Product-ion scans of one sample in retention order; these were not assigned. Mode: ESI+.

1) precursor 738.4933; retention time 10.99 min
peak_list = [(400.393, 5278), (402.409, 4224), (426.407, 2125), (428.425, 9810), (429.429, 5088), (430.433, 3193), (734.488, 4719), (735.487, 4949), (736.489, 10000), (738.494, 5625)]

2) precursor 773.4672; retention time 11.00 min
peak_list = [(426.406, 2203), (427.412, 2542), (428.424, 10000), (429.425, 3508), (430.444, 2339), (468.456, 2135), (469.462, 1949), (770.449, 8032), (771.471, 4153), (773.466, 2085)]

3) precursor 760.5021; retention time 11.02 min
peak_list = [(416.426, 2542), (426.409, 2473), (429.427, 2178), (452.425, 3804), (453.434, 1613), (454.440, 6572), (455.442, 3347), (756.460, 1666), (758.476, 4329), (760.498, 10000)]

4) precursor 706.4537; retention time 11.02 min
peak_list = [(400.393, 10000), (402.407, 6133), (403.414, 6450), (428.425, 2338), (480.288, 3662), (636.414, 2180), (703.460, 2112), (704.449, 7212), (704.512, 3259), (706.455, 10000)]

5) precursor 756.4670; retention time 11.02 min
peak_list = [(414.408, 1974), (415.405, 2173), (452.425, 6099), (454.437, 8491), (455.440, 4124), (753.516, 2107), (753.560, 2262), (754.476, 5410), (754.560, 3792), (756.471, 10000)]

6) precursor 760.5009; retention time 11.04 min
peak_list = [(426.408, 2295), (428.425, 3337), (452.426, 2739), (453.425, 2030), (454.442, 10000), (455.445, 4270), (456.456, 2448), (756.478, 2961), (758.485, 4895), (760.503, 8013)]

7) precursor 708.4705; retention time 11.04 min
peak_list = [(400.394, 2549), (401.400, 2861), (402.410, 10000), (403.412, 7085), (454.443, 1710), (480.289, 1798), (704.451, 1675), (705.557, 1483), (706.454, 6353), (708.481, 5586)]

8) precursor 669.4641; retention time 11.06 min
peak_list = [(158.962, 1152), (297.267, 864), (416.421, 1070), (428.423, 809), (647.774, 837), (666.558, 1577), (667.404, 2017), (667.530, 837), (667.565, 1783), (669.464, 10000)]

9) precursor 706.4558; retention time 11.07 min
peak_list = [(158.963, 1783), (400.390, 3928), (401.394, 3833), (402.409, 9678), (403.414, 2712), (428.428, 2125), (702.554, 2429), (704.451, 5239), (704.528, 2220), (706.452, 10000)]

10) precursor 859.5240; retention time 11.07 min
peak_list = [(377.267, 2852), (615.492, 10000), (616.497, 2871), (841.509, 4678), (842.507, 1749), (843.523, 1940), (855.635, 1616), (856.534, 2281), (857.470, 1445), (857.518, 1920)]

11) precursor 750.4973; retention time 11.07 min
peak_list = [(402.409, 3140), (414.410, 2037), (416.428, 1975), (442.441, 6943), (443.445, 3325), (444.451, 4636), (746.443, 2412), (747.874, 2037), (748.498, 10000), (750.502, 4719)]

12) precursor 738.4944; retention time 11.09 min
peak_list = [(400.392, 4424), (401.396, 1818), (402.411, 3293), (428.423, 10000), (429.425, 4807), (430.440, 3657), (734.489, 3767), (735.492, 5083), (736.491, 8403), (738.492, 5283)]

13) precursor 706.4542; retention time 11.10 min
peak_list = [(400.394, 4846), (401.394, 1779), (402.406, 10000), (403.417, 3721), (404.420, 2004), (452.427, 3435), (703.430, 1759), (703.522, 2147), (704.449, 5010), (706.464, 7241)]

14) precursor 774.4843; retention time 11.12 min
peak_list = [(226.951, 2971), (426.407, 5186), (428.422, 9263), (429.432, 3479), (468.449, 2627), (469.463, 2512), (770.444, 3250), (771.471, 5044), (772.461, 10000), (774.484, 7925)]

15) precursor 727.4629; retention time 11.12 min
peak_list = [(426.411, 8081), (428.423, 9785), (429.433, 2460), (454.438, 6191), (685.422, 2378), (724.487, 6245), (724.549, 2893), (725.536, 2351), (725.796, 2297), (727.459, 10000)]

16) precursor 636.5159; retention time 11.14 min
peak_list = [(158.964, 1177), (226.950, 1442), (362.925, 738), (400.390, 1327), (462.276, 980), (569.453, 3691), (633.420, 1696), (633.519, 865), (634.406, 10000), (636.512, 5225)]

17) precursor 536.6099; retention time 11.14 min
peak_list = [(226.956, 668), (284.289, 732), (453.771, 873), (494.534, 1002), (495.532, 1027), (533.207, 822), (533.252, 719), (533.463, 1643), (534.504, 745), (536.610, 10000)]

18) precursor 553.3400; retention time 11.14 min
peak_list = [(237.987, 1192), (492.547, 1317), (497.280, 10000), (498.281, 4714), (499.282, 1032), (502.812, 1014), (550.629, 3843), (551.352, 4788), (551.416, 1548), (551.624, 3079)]

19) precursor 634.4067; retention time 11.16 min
peak_list = [(226.950, 1874), (362.927, 2010), (430.915, 1561), (498.905, 863), (510.565, 505), (569.446, 715), (631.440, 1147), (632.399, 659), (632.456, 648), (634.406, 10000)]

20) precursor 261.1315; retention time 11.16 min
peak_list = [(56.017, 420), (180.989, 331), (259.022, 393), (259.084, 420), (259.277, 429), (261.131, 10000)]

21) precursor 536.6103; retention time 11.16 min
peak_list = [(130.123, 767), (268.301, 1267), (270.316, 1096), (283.331, 814), (318.787, 767), (494.531, 1971), (527.378, 892), (533.450, 751), (534.547, 970), (536.611, 10000)]

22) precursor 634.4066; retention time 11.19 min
peak_list = [(158.965, 1348), (226.951, 1393), (362.928, 1382), (394.200, 1166), (430.911, 1450), (498.900, 872), (631.470, 963), (631.531, 736), (632.440, 815), (634.412, 10000)]

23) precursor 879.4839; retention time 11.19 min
peak_list = [(583.256, 2656), (584.255, 2032), (615.494, 1978), (616.500, 1978), (842.514, 1923), (843.571, 1190), (875.551, 1227), (876.669, 1245), (877.477, 1208), (879.482, 10000)]

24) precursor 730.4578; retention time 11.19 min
peak_list = [(426.410, 2849), (427.412, 1566), (428.425, 10000), (429.429, 2539), (430.439, 649), (455.443, 861), (727.455, 1686), (728.450, 2476), (728.554, 754), (730.458, 3689)]

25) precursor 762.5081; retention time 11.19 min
peak_list = [(426.407, 5220), (427.415, 2400), (428.425, 6362), (430.440, 2271), (454.441, 10000), (455.447, 4380), (456.454, 4075), (759.478, 3752), (760.503, 7988), (762.505, 7534)]

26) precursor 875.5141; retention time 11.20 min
peak_list = [(125.016, 3347), (226.949, 5552), (583.248, 10000), (615.492, 3518), (623.252, 3560), (841.504, 4365), (842.516, 5806), (872.419, 3389), (872.544, 3347), (873.651, 4958)]

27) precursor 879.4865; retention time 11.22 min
peak_list = [(583.252, 3857), (584.262, 2133), (615.494, 1285), (616.502, 1831), (625.283, 1210), (857.499, 1195), (877.499, 1074), (877.564, 1422), (877.855, 1559), (879.489, 10000)]

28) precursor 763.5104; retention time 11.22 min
peak_list = [(426.409, 5312), (427.410, 2008), (428.425, 10000), (429.432, 2883), (454.439, 9902), (455.441, 4795), (456.453, 3333), (760.498, 6641), (761.503, 3279), (763.506, 5259)]

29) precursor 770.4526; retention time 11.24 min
peak_list = [(426.407, 4478), (427.413, 2042), (428.425, 9023), (429.430, 3435), (430.435, 2996), (634.403, 2228), (635.411, 1823), (767.434, 3733), (768.436, 10000), (770.453, 7344)]

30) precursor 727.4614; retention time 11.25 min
peak_list = [(416.427, 1978), (426.411, 5078), (428.425, 10000), (454.448, 3730), (592.822, 2405), (685.443, 2112), (723.507, 2068), (724.493, 3640), (725.497, 2135), (727.459, 4988)]

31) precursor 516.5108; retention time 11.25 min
peak_list = [(111.964, 2957), (187.107, 2312), (205.004, 2742), (226.954, 2581), (277.903, 2205), (409.327, 2205), (413.259, 2205), (461.455, 2419), (514.384, 2957), (516.511, 10000)]

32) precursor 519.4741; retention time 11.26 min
peak_list = [(270.310, 482), (282.306, 350), (300.218, 376), (385.188, 350), (516.511, 1030), (517.326, 548), (517.360, 765), (517.455, 1135), (517.519, 601), (519.472, 10000)]

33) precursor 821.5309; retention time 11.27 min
peak_list = [(442.448, 1514), (478.438, 1461), (498.309, 1390), (753.544, 10000), (754.547, 5425), (755.547, 2042), (817.503, 1180), (818.461, 1162), (818.571, 2007), (819.565, 1478)]

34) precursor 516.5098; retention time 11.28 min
peak_list = [(244.920, 1958), (253.070, 1958), (429.456, 2256), (498.733, 1958), (503.321, 2000), (513.404, 1873), (514.239, 2085), (514.327, 2000), (514.536, 3191), (516.515, 10000)]

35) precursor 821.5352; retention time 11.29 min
peak_list = [(480.453, 812), (497.307, 1694), (522.596, 1008), (753.546, 10000), (754.547, 5566), (755.556, 1071), (818.455, 901), (818.500, 874), (818.564, 1837), (819.568, 1588)]

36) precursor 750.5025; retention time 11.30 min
peak_list = [(313.273, 1367), (442.438, 2751), (444.455, 1385), (469.276, 2178), (497.308, 10000), (498.306, 2317), (525.342, 1298), (746.465, 1324), (747.482, 1211), (748.493, 2439)]

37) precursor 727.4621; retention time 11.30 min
peak_list = [(416.425, 2318), (426.408, 6323), (427.419, 3345), (428.423, 10000), (430.435, 2781), (454.440, 5830), (685.435, 3245), (724.489, 3047), (725.520, 2417), (727.466, 7979)]

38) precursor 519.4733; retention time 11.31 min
peak_list = [(270.314, 1737), (304.165, 657), (377.771, 635), (455.297, 601), (516.517, 746), (517.227, 1158), (517.374, 1036), (517.455, 2617), (517.831, 646), (519.473, 10000)]

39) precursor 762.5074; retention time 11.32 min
peak_list = [(426.411, 5391), (428.424, 5093), (429.426, 3174), (454.437, 10000), (455.446, 5967), (456.455, 4480), (758.485, 3718), (759.466, 2910), (760.492, 8447), (762.508, 6084)]

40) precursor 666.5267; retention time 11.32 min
peak_list = [(149.133, 390), (206.031, 421), (225.153, 460), (426.410, 912), (428.416, 1201), (663.455, 483), (664.415, 413), (664.473, 405), (664.544, 897), (666.528, 10000)]

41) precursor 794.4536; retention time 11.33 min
peak_list = [(452.426, 4150), (454.437, 10000), (456.452, 2605), (790.486, 3643), (790.496, 3091), (791.450, 2097), (791.504, 2274), (792.437, 5850), (792.607, 2163), (794.451, 7305)]

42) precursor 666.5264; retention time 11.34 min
peak_list = [(226.953, 380), (362.926, 630), (393.261, 333), (426.406, 701), (427.407, 517), (428.424, 820), (648.512, 351), (664.476, 487), (664.555, 969), (666.527, 10000)]

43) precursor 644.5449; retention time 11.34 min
peak_list = [(276.237, 1282), (356.172, 1165), (402.414, 2136), (403.417, 1572), (608.523, 1262), (626.531, 1359), (627.541, 1340), (630.262, 1068), (638.241, 1107), (644.544, 10000)]

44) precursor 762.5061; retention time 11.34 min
peak_list = [(426.410, 5195), (428.424, 4187), (454.440, 9971), (455.444, 4675), (457.453, 2053), (758.476, 1959), (759.494, 2101), (760.499, 7017), (760.590, 2007), (762.508, 10000)]

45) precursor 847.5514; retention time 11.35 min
peak_list = [(506.327, 1469), (521.482, 1469), (779.563, 9590), (780.566, 10000), (781.573, 2052), (784.466, 1577), (784.775, 1771), (843.660, 1512), (844.626, 1642), (845.674, 4126)]

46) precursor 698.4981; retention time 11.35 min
peak_list = [(226.953, 1705), (311.293, 1954), (428.425, 6362), (429.426, 1747), (430.438, 2391), (430.922, 1455), (590.822, 1455), (695.478, 1517), (696.464, 1476), (698.492, 10000)]

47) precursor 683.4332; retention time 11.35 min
peak_list = [(426.404, 2830), (428.425, 2712), (430.453, 1047), (602.441, 1047), (650.432, 1260), (680.455, 1570), (681.308, 1143), (681.367, 1163), (681.530, 1124), (683.430, 10000)]

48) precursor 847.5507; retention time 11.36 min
peak_list = [(509.457, 1182), (523.331, 1235), (779.562, 10000), (780.569, 5801), (781.571, 3562), (801.529, 1270), (843.665, 1517), (844.090, 1835), (844.592, 2556), (845.428, 1217)]

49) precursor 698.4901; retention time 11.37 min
peak_list = [(428.428, 2331), (430.436, 2915), (440.418, 1399), (498.907, 1795), (634.402, 1585), (694.607, 1562), (695.582, 2704), (696.505, 5294), (696.658, 1679), (698.489, 10000)]

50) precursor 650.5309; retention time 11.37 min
peak_list = [(244.127, 443), (337.252, 677), (396.215, 395), (416.193, 419), (483.250, 419), (516.512, 403), (626.017, 403), (648.185, 403), (648.448, 612), (650.534, 10000)]

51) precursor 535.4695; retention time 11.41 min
peak_list = [(276.749, 667), (494.513, 908), (521.493, 667), (532.372, 1064), (532.469, 1163), (532.545, 908), (533.459, 2893), (533.490, 2057), (533.883, 809), (535.467, 10000)]

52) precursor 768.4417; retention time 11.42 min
peak_list = [(426.408, 3889), (428.423, 10000), (429.429, 2166), (430.439, 2002), (764.436, 1304), (764.520, 1642), (765.426, 2258), (766.426, 5156), (766.529, 1642), (768.438, 5854)]

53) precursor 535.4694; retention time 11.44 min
peak_list = [(109.110, 897), (129.991, 953), (134.101, 991), (271.330, 897), (391.172, 934), (532.492, 916), (533.325, 934), (533.474, 2786), (533.580, 916), (535.469, 10000)]

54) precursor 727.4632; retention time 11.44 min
peak_list = [(426.412, 2917), (428.423, 10000), (429.429, 2124), (454.440, 4700), (455.443, 1588), (458.463, 2061), (686.437, 2253), (724.521, 3306), (724.577, 1888), (727.460, 9614)]

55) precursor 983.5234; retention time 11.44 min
peak_list = [(226.950, 1400), (523.320, 1820), (538.297, 1440), (563.316, 2080), (779.561, 10000), (780.561, 2759), (937.516, 1880), (939.524, 1460), (980.733, 1420), (983.531, 1580)]

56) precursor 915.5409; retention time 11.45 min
peak_list = [(160.115, 622), (228.080, 593), (497.308, 775), (593.208, 833), (779.563, 10000), (780.565, 6021), (781.564, 1082), (785.629, 765), (911.520, 612), (913.578, 641)]

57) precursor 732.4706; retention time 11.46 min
peak_list = [(426.408, 1854), (428.426, 10000), (429.427, 2837), (430.439, 2062), (431.446, 1122), (698.494, 795), (728.450, 984), (730.460, 2769), (730.558, 952), (732.470, 3777)]

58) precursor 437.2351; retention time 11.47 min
peak_list = [(125.014, 728), (166.041, 881), (184.890, 996), (186.183, 900), (354.979, 766), (360.025, 824), (372.168, 862), (421.333, 920), (434.286, 958), (437.237, 10000)]

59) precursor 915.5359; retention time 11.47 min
peak_list = [(494.573, 1129), (497.319, 591), (779.566, 10000), (780.316, 663), (780.562, 4229), (781.571, 1282), (785.630, 636), (911.580, 753), (911.733, 591), (913.680, 1049)]

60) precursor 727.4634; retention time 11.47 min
peak_list = [(426.407, 6104), (428.425, 10000), (430.436, 2737), (452.425, 1962), (454.439, 3171), (456.452, 1962), (685.429, 2107), (724.518, 2856), (725.508, 2179), (727.461, 7603)]

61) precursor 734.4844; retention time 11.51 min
peak_list = [(400.390, 855), (426.404, 800), (428.423, 10000), (429.427, 2644), (430.436, 2134), (431.443, 1192), (730.455, 1506), (731.454, 1012), (732.474, 3750), (734.486, 8833)]

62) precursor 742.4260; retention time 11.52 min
peak_list = [(400.393, 3401), (402.407, 10000), (403.413, 3821), (428.422, 3484), (431.445, 2458), (738.505, 2524), (739.489, 3198), (739.529, 3552), (740.414, 5439), (742.430, 4563)]

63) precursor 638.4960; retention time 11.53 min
peak_list = [(226.952, 639), (342.225, 613), (343.237, 453), (362.927, 389), (379.192, 544), (624.394, 357), (634.934, 527), (635.432, 399), (636.429, 1492), (638.498, 10000)]

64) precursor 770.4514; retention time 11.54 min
peak_list = [(426.410, 2917), (427.412, 1384), (428.422, 10000), (429.428, 4163), (430.435, 3506), (431.444, 1592), (766.424, 2468), (767.436, 2203), (768.442, 6772), (770.448, 8872)]

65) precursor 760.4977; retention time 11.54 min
peak_list = [(426.409, 4397), (428.427, 4385), (452.429, 2219), (454.442, 10000), (455.445, 2739), (456.456, 1904), (757.478, 2356), (757.547, 1685), (758.487, 6943), (760.504, 7642)]

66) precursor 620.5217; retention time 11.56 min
peak_list = [(164.921, 1173), (210.931, 858), (340.354, 916), (502.339, 901), (617.136, 916), (617.406, 1646), (617.528, 1216), (618.426, 2261), (618.924, 1159), (620.521, 10000)]

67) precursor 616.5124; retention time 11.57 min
peak_list = [(280.237, 2460), (314.301, 2460), (357.307, 1984), (580.496, 2898), (598.508, 4126), (599.502, 2698), (613.339, 10000), (614.348, 6787), (614.539, 2539), (616.517, 3215)]

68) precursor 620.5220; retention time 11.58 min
peak_list = [(142.935, 269), (339.293, 278), (617.410, 456), (617.458, 251), (617.474, 216), (617.572, 193), (618.350, 260), (618.421, 772), (618.528, 486), (620.522, 10000)]

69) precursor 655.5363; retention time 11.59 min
peak_list = [(373.281, 6099), (374.287, 1245), (417.428, 1580), (430.432, 1357), (622.389, 1134), (652.437, 1561), (652.531, 1115), (653.388, 2081), (653.434, 1710), (655.540, 10000)]

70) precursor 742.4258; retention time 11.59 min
peak_list = [(400.392, 7593), (401.395, 3135), (402.409, 10000), (430.438, 3054), (431.446, 2520), (738.505, 3086), (739.501, 3394), (740.419, 4072), (740.521, 3020), (742.430, 5107)]

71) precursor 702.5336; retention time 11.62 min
peak_list = [(226.951, 3347), (428.426, 1855), (430.438, 2239), (430.910, 2004), (566.885, 2345), (636.418, 1791), (698.497, 3240), (699.521, 4775), (700.523, 10000), (702.535, 4541)]

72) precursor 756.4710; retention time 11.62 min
peak_list = [(226.950, 2268), (416.426, 2145), (452.426, 4268), (454.440, 10000), (455.439, 3567), (753.635, 2268), (754.429, 2578), (754.487, 3442), (754.547, 2700), (756.465, 4968)]

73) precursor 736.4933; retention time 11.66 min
peak_list = [(400.396, 1223), (402.405, 2041), (428.424, 10000), (429.429, 6455), (430.440, 6338), (431.441, 1627), (732.469, 1726), (733.474, 2140), (734.484, 7466), (736.495, 8677)]

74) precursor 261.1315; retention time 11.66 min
peak_list = [(155.179, 580), (181.986, 444), (188.985, 406), (196.137, 435), (215.061, 512), (217.981, 435), (258.906, 367), (259.113, 667), (259.150, 338), (261.131, 10000)]

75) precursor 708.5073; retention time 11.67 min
peak_list = [(402.409, 2451), (439.204, 3792), (495.265, 10000), (496.269, 4468), (551.328, 4565), (552.331, 2323), (663.453, 7534), (664.457, 4226), (706.468, 3015), (708.507, 9482)]

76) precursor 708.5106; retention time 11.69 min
peak_list = [(439.203, 2462), (440.205, 967), (495.265, 10000), (496.269, 2732), (551.328, 4141), (552.332, 2357), (607.391, 1111), (663.455, 6455), (664.459, 2136), (708.509, 6997)]

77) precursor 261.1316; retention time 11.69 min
peak_list = [(128.074, 574), (173.108, 667), (246.105, 620), (247.128, 543), (251.903, 713), (259.028, 558), (259.133, 589), (261.130, 10000)]

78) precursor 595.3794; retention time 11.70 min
peak_list = [(158.961, 2202), (226.952, 1608), (256.260, 1608), (313.278, 1763), (492.544, 1895), (525.286, 1586), (562.370, 1785), (577.397, 1410), (593.516, 3701), (595.381, 10000)]

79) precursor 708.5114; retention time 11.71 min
peak_list = [(439.204, 1945), (440.208, 745), (495.266, 10000), (496.268, 3213), (551.329, 4753), (552.328, 1409), (607.390, 1328), (663.454, 6973), (664.457, 2966), (708.509, 7563)]

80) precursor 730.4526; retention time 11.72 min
peak_list = [(428.426, 2124), (429.430, 578), (430.439, 871), (685.435, 9722), (686.439, 10000), (687.440, 3726), (688.447, 767), (727.470, 731), (728.452, 739), (730.452, 1135)]

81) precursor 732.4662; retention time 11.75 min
peak_list = [(428.423, 10000), (429.426, 5557), (430.438, 3267), (431.443, 1293), (687.440, 6675), (688.444, 2971), (728.502, 2014), (729.451, 1500), (730.453, 5654), (732.465, 5430)]

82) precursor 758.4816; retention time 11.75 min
peak_list = [(416.414, 2218), (452.427, 3101), (454.440, 10000), (455.441, 5151), (456.456, 2708), (457.462, 1918), (687.442, 2030), (755.453, 2200), (756.467, 4041), (758.488, 4417)]

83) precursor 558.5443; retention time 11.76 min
peak_list = [(121.100, 3994), (427.429, 4084), (428.433, 3171), (459.458, 6709), (477.468, 8232), (478.472, 3689), (495.476, 10000), (496.480, 3049), (513.488, 5181), (514.486, 3506)]

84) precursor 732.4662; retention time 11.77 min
peak_list = [(428.425, 10000), (429.427, 3787), (430.439, 2759), (431.443, 1335), (687.443, 6099), (688.447, 1318), (728.504, 1819), (729.461, 2258), (730.451, 2979), (732.462, 5430)]

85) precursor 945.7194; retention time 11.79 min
peak_list = [(158.968, 1868), (226.950, 2366), (283.185, 1183), (285.136, 1183), (632.737, 1307), (941.651, 1785), (942.413, 1307), (942.799, 1307), (943.699, 1473), (945.719, 10000)]

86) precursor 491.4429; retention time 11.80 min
peak_list = [(215.120, 6314), (217.928, 6710), (226.971, 6710), (242.286, 6053), (270.318, 9208), (326.869, 6053), (379.038, 8028), (449.255, 8813), (489.290, 8686), (489.433, 10000)]

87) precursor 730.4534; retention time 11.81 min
peak_list = [(428.425, 3557), (430.438, 1562), (685.434, 8784), (686.438, 10000), (687.443, 3901), (727.503, 3650), (728.007, 4241), (728.453, 2452), (728.504, 2469), (730.455, 5293)]

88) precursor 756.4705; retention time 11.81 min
peak_list = [(416.425, 2837), (454.439, 10000), (456.455, 1796), (685.435, 2939), (686.440, 2715), (752.513, 1877), (752.526, 2142), (754.461, 2673), (754.538, 2020), (756.472, 6592)]

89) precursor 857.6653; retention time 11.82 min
peak_list = [(158.963, 1503), (226.957, 2205), (384.212, 1223), (622.272, 1343), (753.559, 1443), (853.624, 1223), (854.566, 1243), (855.605, 2004), (855.650, 1403), (857.670, 10000)]

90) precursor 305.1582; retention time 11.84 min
peak_list = [(106.855, 540), (173.093, 505), (181.916, 575), (230.941, 469), (231.117, 505), (240.162, 446), (303.096, 493), (303.142, 786), (303.150, 1209), (305.159, 10000)]

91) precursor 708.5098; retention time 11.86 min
peak_list = [(402.398, 2566), (454.431, 1924), (495.264, 5771), (496.267, 2739), (551.327, 2322), (552.329, 2408), (663.455, 4783), (706.479, 2478), (706.555, 1768), (708.506, 10000)]

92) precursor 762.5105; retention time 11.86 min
peak_list = [(428.419, 5410), (454.441, 10000), (455.442, 4702), (456.455, 6470), (457.462, 3252), (458.469, 2546), (758.486, 2715), (759.493, 3345), (760.501, 7993), (762.506, 7305)]

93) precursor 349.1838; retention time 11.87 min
peak_list = [(151.096, 842), (207.136, 792), (218.184, 627), (225.198, 660), (263.238, 578), (309.762, 660), (347.122, 578), (347.248, 1420), (349.182, 10000)]

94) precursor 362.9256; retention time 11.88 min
peak_list = [(49.047, 473), (151.098, 447), (158.965, 4175), (226.952, 10000), (227.956, 490), (233.106, 637), (349.257, 439), (360.330, 490), (361.165, 1024), (361.235, 749)]

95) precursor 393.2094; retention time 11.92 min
peak_list = [(149.022, 713), (158.966, 1116), (214.216, 682), (226.950, 1520), (354.971, 682), (358.052, 698), (378.193, 713), (390.279, 1504), (391.196, 868), (393.208, 10000)]

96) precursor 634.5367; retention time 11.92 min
peak_list = [(158.964, 5381), (226.953, 6982), (362.928, 6108), (379.186, 4199), (430.911, 7021), (498.897, 4580), (566.883, 3625), (569.311, 3589), (632.616, 3625), (634.541, 10000)]

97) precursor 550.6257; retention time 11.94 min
peak_list = [(142.938, 804), (270.313, 615), (326.307, 663), (508.543, 5396), (509.552, 2756), (529.666, 687), (547.470, 1148), (548.425, 639), (548.579, 769), (550.625, 10000)]

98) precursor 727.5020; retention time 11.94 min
peak_list = [(428.419, 4189), (431.454, 1943), (685.438, 9331), (686.438, 5205), (724.479, 2030), (724.527, 2181), (725.424, 1901), (725.521, 2678), (725.676, 1858), (727.508, 10000)]

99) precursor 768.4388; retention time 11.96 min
peak_list = [(158.965, 2098), (426.406, 1765), (427.413, 1876), (428.424, 10000), (429.429, 4519), (430.441, 2925), (765.518, 2025), (766.428, 5703), (766.536, 3345), (768.446, 8394)]

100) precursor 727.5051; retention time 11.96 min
peak_list = [(164.920, 1566), (428.425, 1761), (429.419, 3452), (456.457, 1246), (685.431, 7241), (686.435, 3613), (724.528, 3486), (724.646, 1192), (725.516, 3665), (727.498, 10000)]

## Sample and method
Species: Cyanobacteria
MS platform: maXis
Preparation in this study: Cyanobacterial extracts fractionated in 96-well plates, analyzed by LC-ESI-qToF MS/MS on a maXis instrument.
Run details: method: LC-ESI-qToF MS/MS, maXis
Title: Cyanobacteria
Repository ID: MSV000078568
